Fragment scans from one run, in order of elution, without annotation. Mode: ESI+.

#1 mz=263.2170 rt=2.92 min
261.130|0.41
247.130|0.10
231.121|0.09
222.159|0.08
215.081|0.09
210.060|0.09
208.140|0.09
207.136|1.00
205.125|0.22
205.092|0.09
204.065|0.09
198.098|0.09
197.041|0.09
186.952|0.13
184.136|0.11
183.135|0.46
165.088|0.17
156.137|0.18
151.074|0.41
137.056|0.12
136.083|0.09
121.010|0.08

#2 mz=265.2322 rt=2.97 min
263.124|0.20
247.127|0.13
219.164|0.10
208.084|0.09
207.137|1.00
204.959|0.09
197.069|0.09
193.116|0.09
191.106|0.08
188.083|0.10
179.140|0.09
177.987|0.08
166.096|0.08
165.089|0.26
163.131|0.10
156.994|0.12
152.077|0.13
151.074|0.88
147.113|0.09
137.104|0.09
137.058|0.20
105.070|0.08

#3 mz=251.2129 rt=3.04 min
249.191|0.08
249.144|1.00
249.111|0.32
237.081|0.08
233.149|0.35
232.144|0.11
205.088|0.08
203.075|0.08
195.071|0.08
193.129|0.09
191.058|0.09
186.064|0.09
180.983|0.07
179.063|0.08
175.108|0.12
161.092|0.08
159.053|0.08
153.073|0.09
135.029|0.07
121.103|0.08
98.095|0.08
87.073|0.07

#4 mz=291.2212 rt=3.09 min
289.144|0.72
273.221|0.55
273.146|0.31
273.115|0.22
245.160|0.25
224.094|0.32
223.095|0.26
213.143|0.31
213.012|0.24
212.145|0.27
211.125|0.32
208.104|0.25
205.064|0.22
183.126|0.23
183.088|0.23
177.092|0.23
167.070|0.25
165.022|0.23
161.101|0.24
160.134|1.00
127.071|0.23
123.125|0.23

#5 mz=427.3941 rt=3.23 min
425.221|0.11
409.196|0.06
336.184|0.06
292.131|0.06
266.105|0.06
251.128|0.07
249.107|0.08
248.133|0.28
247.130|1.00
245.111|0.08
235.048|0.07
233.109|0.06
221.115|0.06
203.103|0.23
187.895|0.07
185.115|0.06
183.085|0.06
179.091|0.07
165.152|0.08
165.083|0.07
163.113|0.06
139.112|0.06

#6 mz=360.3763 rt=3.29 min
295.110|0.03
273.112|0.03
222.116|0.04
221.113|0.10
204.106|0.19
203.103|1.00
198.144|0.04
181.122|0.16
180.136|0.67

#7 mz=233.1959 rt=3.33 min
231.126|0.43
215.139|0.57
197.108|1.00
193.122|0.51
192.153|0.47
191.090|0.48
191.061|0.41
189.050|0.41
179.147|0.45
173.134|0.41
163.111|0.43
162.096|0.54
158.156|0.72
152.070|0.41
147.119|0.41
137.060|0.83
136.084|0.42
135.874|0.41
133.098|0.45
121.098|0.75
121.071|0.46
115.077|0.41

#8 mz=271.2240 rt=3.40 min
261.121|0.45
256.121|0.43
237.158|0.43
231.826|0.47
229.118|0.78
229.078|0.43
224.091|0.44
224.047|0.53
212.983|0.44
207.099|1.00
205.093|0.44
199.089|0.60
189.095|0.46
185.073|0.45
183.075|0.51
179.113|0.45
173.111|0.48
165.127|0.51
158.963|0.43
153.054|0.48
147.116|0.43
127.117|0.48

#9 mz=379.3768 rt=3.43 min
377.227|1.00
377.173|0.93
334.881|0.54
333.121|0.48
315.194|0.50
301.145|0.76
289.184|0.49
280.131|0.52
272.069|0.47
271.105|0.47
265.136|0.47
214.126|0.50
207.127|0.52
197.098|0.49
193.085|0.51
152.992|0.56
151.020|0.51
143.081|0.48
139.061|0.62
128.057|0.48
119.086|0.49
109.066|0.64

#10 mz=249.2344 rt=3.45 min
247.133|0.46
237.100|0.41
231.139|0.44
221.094|0.31
211.106|0.42
208.096|0.32
207.138|1.00
205.127|0.31
197.065|0.48
193.138|0.30
191.105|0.51
189.131|0.46
185.135|0.61
183.011|0.30
179.068|0.37
163.106|0.30
161.087|0.31
161.055|0.49
145.101|0.34
135.073|0.36
109.843|0.31
107.085|0.49

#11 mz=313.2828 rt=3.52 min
311.159|1.00
311.114|0.52
291.122|0.44
282.082|0.49
257.120|0.51
255.149|0.47
247.126|0.44
239.103|0.56
239.042|0.50
237.095|0.44
233.156|0.50
229.131|0.46
225.098|0.84
219.085|0.66
204.142|0.53
187.080|0.50
156.989|0.61
147.980|0.44
142.980|0.43
142.165|0.47
121.062|0.50
111.067|0.55

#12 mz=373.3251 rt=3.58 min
371.213|0.52
371.178|1.00
358.051|0.35
354.045|0.36
353.166|0.39
352.826|0.33
312.151|0.36
296.184|0.33
276.178|0.33
267.176|0.41
254.244|0.32
251.006|0.45
248.167|0.37
236.070|0.38
224.006|0.33
221.115|0.32
209.161|0.36
209.132|0.33
208.132|0.37
203.109|0.45
192.109|0.39
162.130|0.34

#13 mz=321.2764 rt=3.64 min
321.279|0.44
319.143|0.81
319.116|0.47
308.034|0.44
303.217|0.52
273.151|0.48
245.115|1.00
243.979|0.50
242.102|0.44
234.107|0.50
211.113|0.45
207.112|0.52
193.119|0.50
189.071|0.48
187.147|0.64
155.085|0.46
147.115|0.64
120.991|0.50
111.073|0.44
101.096|0.57
100.990|0.47
65.943|0.50

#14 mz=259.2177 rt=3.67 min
257.106|0.64
253.101|0.59
239.075|0.54
238.132|0.68
237.104|0.52
229.281|0.75
225.101|0.58
212.097|0.53
210.107|0.52
203.102|0.84
199.944|0.53
181.121|0.56
179.961|1.00
178.114|0.55
172.062|0.57
162.919|0.59
161.134|0.55
153.092|0.62
147.118|0.52
145.095|0.62
143.995|0.52
109.105|0.67

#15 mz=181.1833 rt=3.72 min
165.100|0.31
163.110|0.83
162.970|0.41
160.009|0.24
153.129|0.30
152.954|0.24
150.047|0.26
145.102|0.24
141.959|0.47
139.073|0.56
137.063|0.26
135.116|1.00
128.973|0.24
120.093|0.27
119.956|0.28
116.008|0.24
109.096|0.27
107.083|0.34
101.002|0.75
97.970|0.76
97.063|0.29
93.070|0.27

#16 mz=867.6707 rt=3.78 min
458.191|0.03
456.266|0.03
456.173|0.04
455.291|0.03
455.173|0.10
454.171|0.35
453.167|1.00
438.199|0.04
437.193|0.08
395.257|0.04
333.815|0.03
295.092|0.03
226.948|0.03

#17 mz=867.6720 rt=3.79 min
680.141|0.03
678.995|0.03
456.167|0.10
455.167|0.10
454.169|0.26
453.169|1.00
450.245|0.04
438.191|0.04
437.193|0.14
406.141|0.04
192.092|0.04
169.873|0.04
163.005|0.03

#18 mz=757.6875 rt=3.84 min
440.204|0.03
439.195|0.13
438.195|0.33
437.193|1.00

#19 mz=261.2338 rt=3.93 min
259.129|0.98
245.154|1.00
239.096|0.45
237.118|0.47
232.091|0.45
229.117|0.40
223.179|0.43
223.019|0.40
222.193|0.39
221.120|0.54
215.147|0.41
214.987|0.48
199.000|0.40
189.094|0.56
189.022|0.37
179.957|0.43
147.023|0.40
139.043|0.40
137.061|0.40
129.023|0.39
121.101|0.57
105.069|0.40

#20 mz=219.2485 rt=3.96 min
217.104|1.00
203.147|0.74
201.947|0.16
196.047|0.18
188.115|0.14
173.112|0.17
173.063|0.14
170.107|0.17
165.077|0.19
162.972|0.25
161.133|0.25
157.143|0.20
156.112|0.13
155.109|0.16
147.077|0.15
147.051|0.30
145.100|0.26
137.090|0.15
134.954|0.16
131.085|0.24
116.968|0.14
103.036|0.15

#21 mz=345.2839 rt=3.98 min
343.227|0.79
343.181|0.65
343.143|0.77
343.113|0.42
343.010|0.42
307.120|0.46
283.268|0.42
266.205|0.42
263.094|0.43
241.932|0.44
237.104|0.48
230.905|0.46
219.175|1.00
219.099|0.42
209.120|0.42
209.084|0.43
205.060|0.42
203.145|0.42
164.117|0.41
163.987|0.41
157.018|0.50
136.049|0.40

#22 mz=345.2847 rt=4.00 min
343.229|0.66
343.192|0.81
343.142|1.00
326.222|0.42
311.202|0.44
289.152|0.44
285.150|0.60
258.132|0.42
252.040|0.56
251.201|0.51
245.158|0.44
245.117|0.55
241.159|0.38
238.091|0.43
235.138|0.39
206.087|0.38
178.943|0.44
161.111|0.39
157.098|0.49
136.047|0.40
121.096|0.42
95.096|0.39

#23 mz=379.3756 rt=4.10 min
377.231|1.00
377.184|0.37
361.244|0.35
351.166|0.34
343.222|0.46
341.212|0.32
330.988|0.32
310.310|0.34
299.196|0.32
283.058|0.32
281.131|0.39
262.072|0.38
251.799|0.41
251.092|0.37
244.108|0.33
237.056|0.37
211.080|0.50
195.962|0.32
185.097|0.36
181.115|0.35
153.926|0.34
121.067|0.52

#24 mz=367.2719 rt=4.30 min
318.167|0.07
309.910|0.09
302.229|0.06
293.216|0.08
288.165|0.16
287.161|1.00
272.160|0.07
248.172|0.07
247.157|0.06
238.176|0.06
234.030|0.06
232.930|0.06
224.127|0.06
194.104|0.06
179.096|0.07
177.129|0.06
173.074|0.06
167.042|0.06
153.088|0.06
151.066|0.06
135.076|0.06
121.106|0.06

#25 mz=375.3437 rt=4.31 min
373.203|1.00
373.157|0.33
372.882|0.33
359.221|0.35
330.168|0.38
317.186|0.33
301.133|0.33
299.198|0.35
294.944|0.35
294.009|0.33
293.163|0.32
282.889|0.34
258.156|0.59
249.132|0.34
205.099|0.45
177.126|0.32
177.092|0.36
149.058|0.32
139.073|0.52
109.064|0.36
105.069|0.63
99.045|0.33

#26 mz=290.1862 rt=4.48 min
290.188|0.08
288.163|0.06
287.124|0.05
275.221|0.06
274.242|0.04
265.088|0.04
261.131|0.05
249.120|0.05
236.047|0.06
220.934|0.04
212.105|0.05
199.005|0.06
177.087|0.04
161.102|0.06
160.132|0.11
158.123|0.06
157.148|0.08
156.138|1.00
148.083|0.04
136.074|0.05
120.929|0.06
96.086|0.04

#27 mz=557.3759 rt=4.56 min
429.845|0.06
426.840|0.06
424.910|0.05
392.134|0.05
385.243|0.06
333.201|0.05
293.160|0.05
293.085|0.06
292.117|0.06
292.084|0.17
291.208|0.05
291.087|0.25
290.086|1.00
287.161|0.07
275.162|0.05
226.954|0.07
222.050|0.07
220.940|0.06
218.910|0.05
209.154|0.07
157.143|0.10
156.138|0.28

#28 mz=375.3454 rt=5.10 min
373.202|1.00
373.141|0.28
359.217|0.28
355.686|0.30
338.097|0.29
333.921|0.32
329.161|0.27
317.173|0.29
313.192|0.29
295.178|0.33
253.201|0.35
247.169|0.49
211.064|0.28
195.146|0.32
193.106|0.35
187.115|0.50
185.098|0.31
177.088|0.28
167.008|0.27
151.117|0.30
151.039|0.32
101.069|0.34

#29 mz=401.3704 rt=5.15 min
399.212|1.00
351.031|0.29
342.209|0.68
341.208|0.90
340.682|0.29
325.221|0.29
325.171|0.36
315.154|0.29
309.185|0.35
268.199|0.32
262.917|0.32
261.165|0.36
247.081|0.30
243.067|0.29
208.908|0.34
200.080|0.28
193.159|0.28
193.131|0.38
182.050|0.33
177.128|0.28
175.148|0.29
146.973|0.29

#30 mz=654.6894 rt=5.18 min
522.293|0.07
493.293|0.08
479.376|0.06
478.357|0.06
477.350|0.08
476.349|0.56
458.767|0.06
446.837|0.08
432.251|0.08
401.230|0.07
364.267|0.15
363.264|0.81
307.093|0.07
251.181|0.18
250.179|1.00
223.190|0.08
222.182|0.14
204.108|0.06
196.128|0.07
148.051|0.06
137.094|0.07
125.061|0.07

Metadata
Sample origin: Cyanobacteria
Instrument: maXis
Preparation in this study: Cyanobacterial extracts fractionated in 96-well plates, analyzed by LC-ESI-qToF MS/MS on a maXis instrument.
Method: LC-ESI-qToF MS/MS, maXis
Study: Cyanobacteria
